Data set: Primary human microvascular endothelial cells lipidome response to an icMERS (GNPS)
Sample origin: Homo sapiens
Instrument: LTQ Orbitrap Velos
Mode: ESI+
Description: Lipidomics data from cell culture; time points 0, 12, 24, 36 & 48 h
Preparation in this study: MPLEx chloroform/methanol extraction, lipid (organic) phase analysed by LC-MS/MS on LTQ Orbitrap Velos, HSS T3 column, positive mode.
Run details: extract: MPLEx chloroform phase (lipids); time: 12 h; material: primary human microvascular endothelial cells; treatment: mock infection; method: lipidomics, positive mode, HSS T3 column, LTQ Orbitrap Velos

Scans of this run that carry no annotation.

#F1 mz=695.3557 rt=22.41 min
387.2868 5
635.5323 33
637.6776 9
639.4080 6
649.3665 5
665.5140 9
677.6462 21
678.5284 100
686.4269 19
687.0483 45

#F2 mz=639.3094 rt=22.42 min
369.1813 6
393.0850 4
394.0887 7
395.0902 6
526.1824 14
527.1850 29
582.2441 21
583.2472 100
611.3250 4
639.3108 16

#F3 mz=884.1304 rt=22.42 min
97.1005 4
107.0848 2
125.0957 11
153.0904 4
227.2005 3
283.0178 6
283.2627 5
340.0036 100
510.0975 10
528.1080 15

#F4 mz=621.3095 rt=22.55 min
322.2979 13
353.1985 6
509.3109 2
561.5603 2
565.2783 50
566.2491 10
603.4629 5
604.4588 2
612.3009 2
621.3124 100

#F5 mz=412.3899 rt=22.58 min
141.1511 22
238.9585 28
354.4189 20
356.3105 14
370.2394 17
376.3573 61
377.4029 20
393.4681 13
394.3491 100
395.3126 75

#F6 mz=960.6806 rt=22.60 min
309.2819 60
353.2628 8
441.3160 6
485.4106 4
660.3486 5
661.3969 7
899.7550 4
900.7141 15
943.1381 14
943.7585 100

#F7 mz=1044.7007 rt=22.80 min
227.1808 2
309.3217 55
353.3148 3
441.3615 2
719.4875 4
939.8870 3
983.7956 4
984.7931 8
1027.1704 17
1027.8336 100

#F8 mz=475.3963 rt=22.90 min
209.1609 2
321.2874 11
363.2978 40
364.3257 5
401.2594 2
403.3885 4
419.2111 100
419.9309 3
457.3458 6
460.4360 9

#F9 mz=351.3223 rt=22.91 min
127.0593 15
151.1964 5
165.1669 3
191.2003 4
239.1809 100
293.2557 11
295.1428 3
309.3767 2
315.3239 4
333.3078 37

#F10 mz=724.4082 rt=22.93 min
297.3559 25
309.3842 58
364.3733 21
626.6399 21
638.4731 47
661.5905 34
690.6915 27
706.6807 77
707.4794 100
715.4966 100

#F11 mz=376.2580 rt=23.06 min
109.1001 11
113.0945 32
131.0617 92
293.3054 22
302.2176 16
320.3506 16
331.3229 15
341.2099 14
358.3479 100
359.2092 36

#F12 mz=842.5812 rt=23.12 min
283.2872 34
543.3762 3
824.9935 12
825.6774 100

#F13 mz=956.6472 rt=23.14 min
227.1712 4
309.2950 39
631.5099 2
895.6684 4
896.6918 17
939.6893 100

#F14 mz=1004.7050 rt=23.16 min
133.0856 10
171.1376 3
227.2000 3
309.2777 100

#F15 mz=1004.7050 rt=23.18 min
309.3033 55
335.2822 4
353.2932 7
441.3041 7
485.4158 3
679.4486 4
899.5776 3
943.7999 3
944.7999 2
987.7559 100

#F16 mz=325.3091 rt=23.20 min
95.0850 48
97.1006 34
109.1008 81
111.1164 40
123.1164 73
137.1321 36
149.1320 26
151.1477 40
307.2985 29
325.3051 100

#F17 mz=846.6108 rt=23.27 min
283.2340 51
415.3173 4
547.4033 3
661.6320 12
785.6294 3
829.5626 100

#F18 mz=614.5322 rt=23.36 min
140.1702 4
460.4110 11
475.4092 30
476.3962 3
501.4635 8
502.4131 100
503.4075 6
596.5040 32
597.4268 7
599.5391 4

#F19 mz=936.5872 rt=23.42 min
133.0851 19
184.0719 13
185.1533 100
199.1328 17
283.0175 33
283.7762 10
312.7979 9
424.8991 9
828.0151 10
886.7509 10

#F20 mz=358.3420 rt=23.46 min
138.1446 8
298.3255 19
301.2286 8
302.2268 25
303.1413 34
312.3806 9
313.3057 10
316.2986 14
340.3621 100
341.2842 50

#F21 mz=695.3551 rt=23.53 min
284.2755 5
310.9233 5
510.6507 4
635.6578 40
637.5490 5
665.5323 5
676.9503 7
677.8135 25
678.5792 100
686.9460 38

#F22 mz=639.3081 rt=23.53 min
337.0230 3
338.0265 4
393.0857 4
394.0887 8
395.0905 7
526.1824 13
527.1851 31
582.2444 21
583.2477 100
639.3108 16

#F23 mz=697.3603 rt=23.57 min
133.0856 11
177.1116 3
309.2778 100
310.2813 57

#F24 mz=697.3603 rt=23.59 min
283.2522 3
309.2647 35
310.3076 22
441.3169 3
599.5260 4
610.5155 6
637.5086 6
639.4108 6
679.5601 80
680.5524 100

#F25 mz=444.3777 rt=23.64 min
237.2392 13
318.3559 32
369.2834 12
381.2767 16
388.3240 27
389.2547 64
408.4787 19
426.4036 100
427.3174 100
435.4058 24

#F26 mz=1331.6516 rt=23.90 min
309.3435 74
372.3459 31
605.5749 31
695.4793 49
1012.0169 35
1077.7701 36
1161.7292 32
1176.7915 31
1314.0757 100
1315.0028 43

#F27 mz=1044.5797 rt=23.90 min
111.0436 6
123.1182 4
171.1374 80
199.1320 21
225.1627 4
227.1999 100
283.2621 25
309.2776 34
336.7792 5
529.7688 4

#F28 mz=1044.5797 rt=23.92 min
227.1469 13
283.2065 11
285.0976 6
309.3338 29
759.5790 8
877.4858 10
921.7489 5
1009.6999 9
1026.8066 19
1027.6506 100

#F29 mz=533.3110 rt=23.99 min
405.3492 9
419.2402 15
420.3120 60
421.3885 33
473.3543 8
475.4994 18
487.5114 9
515.4197 100
516.4240 22
524.6687 16

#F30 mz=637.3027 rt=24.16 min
337.0226 7
353.1868 3
393.0851 17
469.1159 5
525.1783 36
581.2402 100
637.3003 15

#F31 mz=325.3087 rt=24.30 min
95.0850 43
97.1006 27
109.1007 54
111.1164 24
121.1007 18
123.1165 53
135.1164 19
137.1321 24
149.1319 19
325.3067 100

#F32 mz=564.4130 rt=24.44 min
282.3396 7
283.3307 5
309.3163 13
480.4203 100
481.4043 8
508.4328 41
509.3860 4
545.7402 3
546.6378 14
547.4880 72

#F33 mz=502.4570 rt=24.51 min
140.1224 8
251.1936 4
363.3011 46
389.4302 9
390.3512 100
485.3457 2

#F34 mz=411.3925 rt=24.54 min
149.1190 12
289.2542 30
323.3727 8
337.3271 10
351.3409 15
355.2784 66
365.4189 11
375.4001 19
393.3997 100
394.4110 17

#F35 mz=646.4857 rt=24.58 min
475.3709 11
492.3488 6
518.4005 13
534.3565 100
541.4683 9
585.5626 7
599.5065 22
600.5377 6
628.5333 7
631.5237 21

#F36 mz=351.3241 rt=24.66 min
95.0850 39
109.1008 93
111.1163 23
123.1164 75
137.1321 37
151.1478 40
239.1972 32
293.2832 86
309.3143 100
351.3219 79

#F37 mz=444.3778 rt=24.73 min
318.1917 24
381.3623 14
387.6527 14
388.2916 41
389.2310 13
398.7034 10
399.4230 14
409.4512 13
426.3546 100
427.3037 82

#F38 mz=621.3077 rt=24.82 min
508.4257 2
509.3124 3
565.2608 100
566.2748 22
602.4128 2
603.5131 8
604.4976 3
612.3362 10
613.0039 2

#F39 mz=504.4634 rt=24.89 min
140.1154 6
363.3257 14
364.3616 37
365.3286 20
390.4002 33
391.3684 100
392.3580 47
443.2343 8
459.2939 7
461.3083 6

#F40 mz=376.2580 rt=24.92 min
113.1319 9
131.0621 13
236.2089 29
250.1990 55
292.3157 10
293.2499 14
302.3041 15
341.2661 7
358.3432 100
359.2256 24

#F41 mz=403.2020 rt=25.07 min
123.1373 5
281.3099 4
291.1840 7
329.2082 11
345.3615 5
347.1631 100
348.2278 5
384.4426 4
385.3568 46
386.2680 8

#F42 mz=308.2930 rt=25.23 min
83.1123 10
164.1649 16
166.1425 12
178.2066 13
206.0824 17
220.1847 22
234.2433 11
276.2501 11
290.3044 100
291.3523 45

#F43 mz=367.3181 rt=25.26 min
95.0850 3
97.1006 2
109.1007 3
123.1165 4
309.2776 3
326.3408 12
340.3562 100
350.3054 7
367.3151 8

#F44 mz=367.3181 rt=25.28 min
228.1345 7
308.3624 2
309.2975 5
312.3410 3
326.3963 8
336.3741 3
340.4102 100
350.3362 43
351.2942 5

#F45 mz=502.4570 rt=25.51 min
140.1469 8
251.2631 4
363.3578 50
390.3875 100
391.2917 3

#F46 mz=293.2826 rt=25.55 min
95.0850 38
97.1007 28
109.1007 54
121.1007 31
123.1165 57
125.0957 29
137.1321 24
149.1320 29
167.1426 30
293.2800 100

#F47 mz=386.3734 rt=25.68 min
273.0031 8
274.2225 52
297.3589 9
316.3523 8
326.3904 15
330.2674 20
340.4156 9
341.3037 52
368.3635 100
369.3146 53

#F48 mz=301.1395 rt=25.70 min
175.2019 18
189.1368 21
191.2265 15
217.2520 43
231.1819 31
240.2832 22
245.1679 40
257.2005 57
283.3005 72
284.3248 100

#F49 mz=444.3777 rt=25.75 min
223.1193 31
224.1385 22
300.3694 15
345.3359 42
384.3534 18
386.4260 22
388.3612 57
389.4193 19
426.3958 100
427.3328 69

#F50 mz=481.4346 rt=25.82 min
375.3832 5
393.4293 8
421.4708 10
423.4210 8
425.2524 6
435.4261 18
445.4369 16
449.2505 6
463.4462 100
464.4728 34

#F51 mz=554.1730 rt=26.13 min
311.2449 18
354.4280 5
442.2838 6
491.4832 9
518.4246 7
519.4421 8
535.4855 9
536.4512 28
537.4603 93
545.9744 100

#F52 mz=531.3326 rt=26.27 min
264.3009 5
377.4045 4
419.3259 100
471.4709 4
473.2476 14
475.2826 53
485.4305 5
495.4074 5
513.4352 46
514.4384 9

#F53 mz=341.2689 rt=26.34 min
117.0672 15
229.1834 32
267.3127 43
281.2468 35
282.2265 9
285.2626 20
299.2552 48
305.3813 9
313.3233 10
323.3720 100

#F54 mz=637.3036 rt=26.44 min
309.2575 2
310.2928 2
353.1849 3
525.1705 3
581.3035 100
628.9984 14

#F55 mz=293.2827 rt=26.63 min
95.0849 12
109.1007 23
123.1164 23
125.0956 14
137.1320 13
149.1320 13
167.1426 16
191.1789 14
275.2728 12
293.2809 100

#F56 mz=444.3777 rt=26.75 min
95.9050 43
109.1004 54
152.9283 39
173.8323 45
226.0574 44
300.3250 98
311.2921 97
319.1539 40
426.4336 100
430.9827 47

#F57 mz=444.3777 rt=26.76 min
223.2259 20
224.1548 23
311.3414 26
318.1899 15
345.2669 38
386.4055 18
388.2763 44
399.2533 19
426.4159 100
427.3707 82

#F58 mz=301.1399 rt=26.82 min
135.1215 12
163.1340 12
189.2065 16
203.2015 18
217.2533 26
231.2657 16
245.2420 56
257.3225 40
271.3177 18
283.2711 100

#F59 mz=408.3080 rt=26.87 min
221.1930 70
222.2031 16
249.2293 23
250.1799 67
266.2166 47
350.3664 16
362.3703 46
390.4100 100
391.3287 28
406.4367 24

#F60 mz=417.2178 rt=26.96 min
109.0928 2
305.1519 4
319.0926 4
359.3724 2
361.1671 100
363.2232 7
375.1382 5
399.3644 14
400.2670 2

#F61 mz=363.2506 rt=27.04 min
149.0542 18
191.1779 8
223.1435 12
247.0569 64
251.1204 62
265.2153 20
293.2498 10
305.3639 12
307.1957 38
345.3091 100

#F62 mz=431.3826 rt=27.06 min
149.1305 6
163.1578 10
173.1051 27
191.1254 8
209.2238 12
226.2326 9
228.1880 23
244.1252 100
375.3517 10
413.3870 26

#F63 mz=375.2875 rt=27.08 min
236.1923 34
250.2025 58
292.2432 9
293.2880 13
302.1693 6
306.3477 5
320.2915 5
341.3340 6
358.3611 100
359.2441 24

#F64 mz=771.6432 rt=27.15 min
433.2675 17
459.2662 22
486.9026 17
673.5709 29
729.6133 16
735.7253 30
736.5728 100
740.2702 25
753.6104 35
754.5595 54

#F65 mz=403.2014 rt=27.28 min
217.1404 16
281.2710 7
291.2395 7
313.3218 8
329.2186 8
346.3642 9
347.1774 100
384.4320 12
385.3542 87
386.1965 8

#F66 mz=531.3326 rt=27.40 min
377.3333 7
419.3015 100
446.4015 12
471.3098 5
473.3996 13
474.6732 6
475.3198 61
495.3477 7
513.4803 44
514.4357 10

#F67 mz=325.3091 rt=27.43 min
95.0850 12
97.1006 9
109.1008 17
111.1164 8
123.1165 18
137.1322 9
149.1321 9
163.1478 8
307.2986 12
325.3070 100

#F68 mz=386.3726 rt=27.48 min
218.2296 4
231.1985 3
297.3322 2
328.7831 4
330.1523 8
331.1624 8
341.3071 27
351.4147 3
368.4078 100
369.4239 31

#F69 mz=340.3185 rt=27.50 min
95.0851 1
97.1014 2
109.1002 3
270.2789 4
282.2795 2
295.3002 2
298.3100 14
312.3242 3
322.3091 13
340.3225 100

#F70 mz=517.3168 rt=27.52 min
109.1001 50
123.0803 70
223.1161 39
263.2262 39
414.7299 43
417.2905 38
432.1888 41
443.2612 43
461.2740 100
504.1077 42

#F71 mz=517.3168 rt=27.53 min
311.2860 5
377.3910 5
459.4239 8
461.3997 30
471.5305 5
481.5291 9
482.4537 6
498.8341 7
499.4950 100
500.3909 19

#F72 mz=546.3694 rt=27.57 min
391.4720 21
459.3348 21
487.4574 12
488.5124 18
490.4048 13
510.5340 12
511.4663 23
527.5773 13
528.6255 95
529.4708 100

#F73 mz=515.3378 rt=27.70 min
95.0853 3
109.1010 5
123.1167 3
347.1389 11
347.2926 4
385.1915 9
403.2025 33
403.3055 4
441.2542 45
459.2651 100

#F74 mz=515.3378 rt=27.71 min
402.3977 3
403.3332 9
441.2944 18
457.4743 3
459.3249 100
471.3275 5
472.4494 5
496.4908 4
497.4772 35
498.4442 6

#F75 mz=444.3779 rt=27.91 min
223.2204 17
224.1562 20
300.3100 24
311.3582 58
318.3078 19
371.2924 18
386.4256 19
388.4275 37
426.3988 100
427.3306 72

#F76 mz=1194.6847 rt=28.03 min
335.2384 20
785.5903 20
909.7543 41
1043.8541 22
1131.8488 29
1150.4752 25
1158.9385 21
1159.7917 27
1174.3082 22
1177.6399 100

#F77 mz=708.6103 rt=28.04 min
95.0849 3
109.1010 4
123.1162 3
184.0730 100
185.0766 9
227.2002 8
672.6027 17
673.5923 3
689.9896 3
698.6166 3

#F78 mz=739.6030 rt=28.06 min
95.0850 5
123.0413 7
155.0099 6
184.0726 10
255.1200 5
311.2936 87
312.2971 100
393.9723 5
641.5076 14
739.6118 7

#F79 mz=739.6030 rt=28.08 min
311.2803 10
627.4077 5
641.6531 16
665.4225 6
679.6069 5
680.6266 6
703.6913 7
721.5865 25
722.5847 100
739.5955 26

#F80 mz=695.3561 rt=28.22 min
102.1273 100
123.0408 3
162.0933 8
184.0722 4
227.2006 3
255.1184 3
310.3082 4
311.2932 21
312.2974 18
428.3587 5

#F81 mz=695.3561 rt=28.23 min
311.3618 21
428.3851 31
429.3430 12
594.5784 21
635.5961 20
637.4396 25
639.3958 24
660.6349 15
677.5261 60
678.5003 100

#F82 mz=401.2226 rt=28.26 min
109.1009 1
149.0594 1
216.2316 1
289.0979 1
311.2935 24
312.2971 7
345.1606 23
383.2207 3
383.3292 2
401.2228 100

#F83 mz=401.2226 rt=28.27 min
233.1636 4
289.1976 5
311.3002 93
312.2651 33
345.1603 100
346.1108 8
355.3625 4
382.4710 8
383.2641 53
384.3276 6

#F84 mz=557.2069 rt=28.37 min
329.2210 3
340.0025 8
427.3231 3
481.4324 3
499.4369 3
501.4096 5
521.4707 3
538.5542 8
539.9929 100
549.0139 3

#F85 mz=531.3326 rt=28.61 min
250.2866 6
419.3090 31
446.4694 19
457.3358 6
473.5146 10
475.2773 100
495.4861 9
512.8238 9
513.4811 64
514.4971 14

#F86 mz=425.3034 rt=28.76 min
140.1084 21
141.0793 13
195.1580 12
267.1338 37
303.2703 17
323.2154 76
369.2526 100
381.4187 24
397.2867 15
407.3707 63

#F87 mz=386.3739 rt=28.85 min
300.3734 8
301.3116 4
325.3883 8
330.2685 6
331.3017 4
340.4100 5
341.3525 20
350.3495 6
368.4070 100
369.3453 35

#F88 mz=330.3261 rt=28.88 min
312.3051 36
313.2973 100

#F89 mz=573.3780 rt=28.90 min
457.2255 10
461.4246 24
515.3561 33
517.3444 20
529.5299 10
537.5479 14
554.5089 19
555.4399 100
556.3444 26
564.0825 14

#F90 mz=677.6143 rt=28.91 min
123.0427 16
184.0732 86
227.2004 30
311.2937 100
318.0548 16
350.3026 25
421.2214 42
489.3521 61
505.3494 58
659.5820 42

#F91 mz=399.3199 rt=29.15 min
183.2327 11
184.1649 6
199.1845 8
265.2519 5
267.0331 5
299.2463 61
343.2463 21
353.2716 5
381.4116 100
382.3976 21

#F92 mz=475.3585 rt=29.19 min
325.3377 2
418.3000 8
419.2702 31
457.3613 15
458.3535 100

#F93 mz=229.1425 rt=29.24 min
117.1395 21
155.1145 26
169.2040 24
176.1826 38
187.1930 40
194.1452 100
194.8685 20
201.1590 67
211.1869 92
212.1900 75

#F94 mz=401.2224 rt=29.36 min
233.1169 4
289.1969 4
311.3393 18
312.3138 9
345.1932 100
346.2175 10
365.4079 6
382.4493 6
383.3415 42
384.3586 6

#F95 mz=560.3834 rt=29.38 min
227.1752 16
228.1813 6
309.2489 5
421.4136 7
448.3554 11
515.2944 100
525.3976 3
542.4932 8
543.3751 11
551.3474 2

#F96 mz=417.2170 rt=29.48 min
305.1243 5
319.1621 5
361.1839 100
363.1860 11
375.2748 11
399.3141 15
400.2957 3

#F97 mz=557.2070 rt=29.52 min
183.1035 16
340.0189 15
499.3935 5
500.4370 5
501.2465 9
522.4323 6
538.5763 15
539.5349 57
540.1732 100
548.7737 8

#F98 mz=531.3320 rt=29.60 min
109.1011 2
213.0304 4
264.2694 2
269.0915 3
307.0724 3
307.1096 5
363.1640 26
418.2216 3
419.1965 100
475.2572 33

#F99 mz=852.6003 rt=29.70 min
111.0435 2
171.1377 20
199.1689 98
227.2001 100
255.2314 23

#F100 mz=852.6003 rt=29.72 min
199.1634 63
227.1718 100
255.2042 31
331.2465 2
459.2839 3
487.3934 4
667.5446 4
834.7410 6
835.6219 42

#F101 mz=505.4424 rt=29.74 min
239.1948 9
281.1777 31
351.3567 9
393.3273 100
394.3629 8
447.5298 8
449.2954 11
487.4298 75
488.3785 46
497.0421 13

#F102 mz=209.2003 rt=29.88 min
109.1473 2
135.1240 5
139.1685 4
149.0056 78
153.1610 7
163.1513 7
165.1589 3
167.0629 46
182.2066 6
191.0358 100

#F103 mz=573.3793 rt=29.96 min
461.3545 17
475.4340 4
515.5453 7
517.3979 7
537.2151 5
554.5034 9
555.4283 100
556.4591 7
564.0058 4
564.8074 7

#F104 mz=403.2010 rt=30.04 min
137.0592 3
149.0636 4
291.1152 4
329.1535 15
346.3557 6
347.1310 100
348.0555 3
366.3482 4
384.3321 16
385.3348 38

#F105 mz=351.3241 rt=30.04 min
95.0850 9
97.1006 8
109.1008 18
113.0593 12
123.1165 18
137.1322 10
155.1063 15
275.2728 8
293.2834 9
351.3223 100

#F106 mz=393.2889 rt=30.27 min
109.1132 15
113.0847 20
114.1243 14
148.9938 54
150.0296 45
151.0561 43
280.1902 40
281.1520 78
375.3587 100
376.2776 72

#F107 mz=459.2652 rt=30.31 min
291.0779 6
347.1397 46
402.2263 12
403.1994 100
403.2386 26
459.2603 14

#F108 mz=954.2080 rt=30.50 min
340.0029 10
552.2285 3
580.1633 100
598.1684 31
937.0422 8

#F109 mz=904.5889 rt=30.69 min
133.0856 42
171.1372 45
177.1118 10
184.0731 20
199.1684 39
227.2000 100
228.2047 17
255.2315 68
256.2351 11
286.9910 12

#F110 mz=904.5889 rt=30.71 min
199.2208 10
227.2459 14
255.2837 17
309.2990 10
719.8259 18
830.4510 7
868.9312 10
874.4114 40
886.7501 29
887.7524 100

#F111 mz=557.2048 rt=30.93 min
340.0547 10
471.2660 5
497.3137 7
499.4208 6
500.4843 7
501.3526 23
521.3762 4
539.3666 67
540.2146 100
548.7544 6

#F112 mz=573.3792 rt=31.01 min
461.4663 11
485.4673 3
499.4464 3
513.4430 4
515.5463 11
517.4211 8
529.5106 3
537.6356 4
555.3959 100
556.4608 10

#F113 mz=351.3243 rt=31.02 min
95.0850 38
97.1007 27
109.1008 54
113.0593 44
123.1165 58
137.1322 57
155.1065 29
183.1376 58
333.3142 39
351.3211 100

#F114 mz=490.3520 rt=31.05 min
206.1626 10
233.1540 11
234.1566 12
252.1662 11
253.1698 9
321.1254 11
322.1272 14
377.1869 42
378.1901 100
434.2528 33

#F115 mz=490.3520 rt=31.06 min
273.1200 3
329.2557 3
378.2326 3
433.2248 9
434.2826 45
455.3636 6
473.3709 100

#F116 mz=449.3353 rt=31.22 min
123.1055 7
137.0745 4
151.1316 4
389.4203 11
391.3755 12
393.3481 10
403.4143 7
413.4651 10
421.3885 4
431.4350 100

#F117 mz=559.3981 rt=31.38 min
199.1986 8
227.1854 100
228.2076 11
255.2156 16
362.9956 5
503.2814 14
541.4323 30
542.3835 8
550.9023 13
551.5811 4

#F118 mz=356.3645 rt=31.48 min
270.3143 13
282.2796 12
295.2988 30
296.3302 23
300.1665 7
300.3254 8
310.3460 18
314.3409 19
326.3413 20
338.3415 100
